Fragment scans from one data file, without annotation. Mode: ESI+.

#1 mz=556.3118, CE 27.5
- ++++ (above 60% of base peak): 315.1585 / 556.3141
- +++ (25-60%): 237.1269
- ++ (5-25%): 107.0496 / 167.0848 / 180.1019 / 181.1008 / 193.1009 / 195.1167 / 209.1322 / 211.1119 / 255.1387 / 267.1738 / 277.1600 / 295.1696 / 313.1790 / 415.2116 / 433.2216

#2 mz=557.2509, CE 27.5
- ++++ (above 60% of base peak): 557.2505
- + (below 5%): 115.8526 / 148.1104 / 239.1588 / 327.6814

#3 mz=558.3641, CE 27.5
- ++++ (above 60% of base peak): 353.2679
- +++ (25-60%): 67.0552 / 81.0709 / 135.1172 / 261.2227
- ++ (5-25%): 54.9062

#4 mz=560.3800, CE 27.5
- ++++ (above 60% of base peak): 560.3749
- +++ (25-60%): 353.2686
- ++ (5-25%): 81.0706 / 93.0703 / 95.0860 / 102.0690 / 261.2211 / 294.0710 / 335.2585 / 347.1753 / 407.2278

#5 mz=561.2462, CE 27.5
- ++++ (above 60% of base peak): 321.1461
- +++ (25-60%): 221.1321 / 381.1673 / 503.2038 / 561.2438
- ++ (5-25%): 193.1013 / 195.1170 / 206.1084 / 239.1435
- + (below 5%): 67.0549 / 81.0705 / 129.0711 / 131.0852 / 133.1009 / 179.0858 / 183.0807 / 192.0929 / 439.2090

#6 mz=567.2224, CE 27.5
- ++++ (above 60% of base peak): 105.0339
- +++ (25-60%): 567.2212
- ++ (5-25%): 95.0495 / 281.1174 / 307.1319 / 325.1437
- + (below 5%): 279.1385 / 295.1325

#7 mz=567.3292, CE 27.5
- ++++ (above 60% of base peak): 567.3278
- + (below 5%): 85.9834 / 443.8546

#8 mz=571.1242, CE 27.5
- ++++ (above 60% of base peak): 121.0286 / 451.1021
- +++ (25-60%): 571.1233
- ++ (5-25%): 391.0797 / 449.0883
- + (below 5%): 167.0340 / 311.0554

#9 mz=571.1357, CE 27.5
- ++++ (above 60% of base peak): 257.0140 / 377.0559
- +++ (25-60%): 213.0245 / 231.0351 / 275.0246 / 277.0767 / 359.0457
- ++ (5-25%): 143.0188 / 155.0190 / 173.0294 / 225.0245 / 235.0660 / 239.0042 / 243.0341 / 253.0768 / 269.0138 / 347.0825 / 391.0714

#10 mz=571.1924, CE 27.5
- ++++ (above 60% of base peak): 273.0757
- +++ (25-60%): 163.0389
- ++ (5-25%): 123.0443 / 147.0443 / 203.0704 / 425.1236
- + (below 5%): 84.0448 / 130.0501 / 135.0442 / 147.0768 / 151.0389 / 165.0545 / 255.0665

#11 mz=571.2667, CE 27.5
- ++++ (above 60% of base peak): 571.2649
- ++ (5-25%): 122.9695 / 145.1020 / 166.0981 / 202.0924 / 248.9223 / 295.9869 / 382.4698 / 442.4157

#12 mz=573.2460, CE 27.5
- ++++ (above 60% of base peak): 573.2451
- + (below 5%): 64.9706 / 341.1513

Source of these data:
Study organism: Taxus wallichiana var. chinensis
Instrument: Q Exactive
Project: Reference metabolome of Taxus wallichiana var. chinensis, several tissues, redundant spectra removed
